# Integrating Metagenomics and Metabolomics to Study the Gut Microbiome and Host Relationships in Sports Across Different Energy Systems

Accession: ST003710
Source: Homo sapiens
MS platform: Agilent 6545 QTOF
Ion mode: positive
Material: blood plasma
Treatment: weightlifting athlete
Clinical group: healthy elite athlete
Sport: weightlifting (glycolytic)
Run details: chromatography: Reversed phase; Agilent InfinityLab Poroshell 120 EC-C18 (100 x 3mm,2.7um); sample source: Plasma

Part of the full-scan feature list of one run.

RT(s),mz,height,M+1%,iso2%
908,802.538,8.8e3,54,-
909,756.555,7.3e4,45,-
909,794.607,6.4e4,49,-
909,782.631,5.0e4,-,-
909,786.658,3.4e4,47,21
910,732.555,3.1e4,46,-
910,704.524,1.8e4,49,-
911,336.326,1.1e4,28,-
916,782.629,4.1e4,-,-
920,825.483,1.1e4,-,-
920,717.591,8.4e3,-,-
923,512.469,1.3e4,-,-
923,741.533,9.4e3,-,-
924,538.484,1.3e4,40,12
925,703.577,6.7e5,41,10
928,184.074,4.7e4,-,-
928,723.543,3.1e4,46,-
929,701.562,3.5e5,43,-
931,371.102,1.9e4,-,-
932,538.424,9.2e3,-,-
936,371.102,1.8e4,-,-
936,223.064,8.5e3,-,-
938,807.635,3.9e4,-,-
938,521.421,1.3e4,33,-
941,806.572,6.7e5,51,-
943,619.492,9.3e3,47,-
944,564.440,1.2e4,32,-
945,732.608,1.0e4,-,-
948,810.662,4.2e4,-,-
949,469.389,7.7e4,27,5
949,433.368,1.9e4,29,-
949,491.371,1.6e4,30,-
949,415.357,9.8e3,-,-
952,422.304,1.1e4,25,-
953,521.421,5.9e4,34,8
953,503.410,1.4e4,36,-
954,828.553,1.6e5,48,-
954,832.585,1.1e5,49,-
954,725.559,9.4e4,46,-
954,804.554,7.2e4,-,-
